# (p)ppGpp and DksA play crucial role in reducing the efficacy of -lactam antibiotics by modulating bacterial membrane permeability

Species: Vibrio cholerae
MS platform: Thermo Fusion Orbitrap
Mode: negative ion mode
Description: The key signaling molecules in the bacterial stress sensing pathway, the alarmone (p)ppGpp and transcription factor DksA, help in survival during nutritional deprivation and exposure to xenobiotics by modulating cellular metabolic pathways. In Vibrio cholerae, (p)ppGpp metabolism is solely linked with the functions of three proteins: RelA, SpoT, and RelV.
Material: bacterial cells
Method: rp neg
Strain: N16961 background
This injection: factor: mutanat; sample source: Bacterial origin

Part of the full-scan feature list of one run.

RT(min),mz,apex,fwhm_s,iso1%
9.62,478.994,2.4e4,39,-
9.62,535.021,2.2e4,59,-
9.62,477.017,2.2e4,62,-
9.62,425.004,2.1e4,59,-
9.62,407.014,2.0e4,50,-
9.62,320.978,2.0e4,37,-
9.62,659.015,1.7e4,45,-
9.62,493.029,1.7e4,43,-
9.62,462.983,1.6e4,43,-
9.62,473.023,1.6e4,23,-
9.65,613.029,3.0e4,41,-
9.65,404.997,2.9e4,39,-
9.65,518.990,2.7e4,55,-
9.65,665.005,2.5e4,37,-
9.65,553.011,2.5e4,52,-
9.65,444.992,2.5e4,36,-
9.65,192.929,2.4e4,306,-
9.65,595.002,2.3e4,43,-
9.65,593.023,2.2e4,39,-
9.65,541.011,2.1e4,39,-
9.65,476.979,2.1e4,39,-
9.65,679.057,2.1e4,27,-
9.65,438.983,1.9e4,54,-
9.65,530.989,1.8e4,61,-
9.65,675.045,1.7e4,32,-
9.65,413.021,1.7e4,27,-
9.65,641.024,1.7e4,37,-
9.65,489.035,1.7e4,21,-
9.65,418.976,1.6e4,25,-
9.65,474.982,1.5e4,41,-
9.65,525.036,1.5e4,25,-
9.68,508.986,3.2e4,46,-
9.68,615.008,3.2e4,48,-
9.68,647.015,2.9e4,32,-
9.68,414.982,2.8e4,23,-
9.68,341.179,2.8e4,7,-
9.68,715.039,2.7e4,30,-
9.68,451.018,2.6e4,30,-
9.68,538.995,2.6e4,41,-
9.68,456.991,2.4e4,61,-
9.68,679.021,2.4e4,39,-
9.68,562.996,2.3e4,59,-
9.68,326.904,1.9e4,206,-
9.68,613.012,1.8e4,71,-
9.68,729.018,1.8e4,37,-
9.68,460.986,1.7e4,29,-
9.68,643.039,1.7e4,32,-
9.68,483.025,1.5e4,21,-
9.68,593.043,1.4e4,21,-
9.71,590.989,3.1e4,36,-
9.71,488.998,3.1e4,48,-
9.71,514.995,3.0e4,52,-
9.71,495.008,2.6e4,61,-
9.71,600.993,2.5e4,43,-
9.71,476.998,2.4e4,46,-
9.71,711.027,2.3e4,36,-
9.71,446.988,2.1e4,36,-
9.71,697.012,2.1e4,41,-
9.71,558.983,2.1e4,43,-
9.71,713.023,2.0e4,41,-
9.71,609.017,2.0e4,46,-
9.71,627.045,1.9e4,39,-
9.71,693.037,1.9e4,37,-
9.71,488.980,1.8e4,41,-
9.71,521.023,1.8e4,37,-
9.71,625.029,1.8e4,46,-
9.71,581.043,1.7e4,14,-
9.71,629.060,1.7e4,34,-
9.71,673.030,1.7e4,30,-
9.71,471.025,1.6e4,23,-
9.71,657.036,1.6e4,27,-
9.71,667.021,1.6e4,34,-
9.71,556.986,1.5e4,30,-
9.71,631.003,1.5e4,59,-
9.71,689.024,1.4e4,36,-
9.74,511.001,3.3e4,37,-
9.74,469.009,3.3e4,32,-
9.74,521.005,3.0e4,54,-
9.74,434.987,2.9e4,36,-
9.74,430.994,2.6e4,30,-
9.74,697.048,2.6e4,34,-
9.74,611.014,2.5e4,46,-
9.74,577.011,2.5e4,52,-
9.74,575.014,2.4e4,39,-
9.74,695.033,2.3e4,36,-
9.74,520.986,2.3e4,41,-
9.74,607.020,2.2e4,43,-
9.74,571.002,2.1e4,46,-
9.74,557.023,2.1e4,41,-
9.74,353.216,2.1e4,39,-
9.74,532.986,2.1e4,43,-
9.74,599.033,2.0e4,32,-
9.74,568.987,1.9e4,48,-
9.74,500.979,1.9e4,39,-
9.74,545.024,1.9e4,86,-
9.74,258.916,1.8e4,311,-
9.74,162.839,1.6e4,32,-
9.74,659.051,1.6e4,36,-
9.74,675.026,1.6e4,43,-
9.74,661.066,1.6e4,20,-
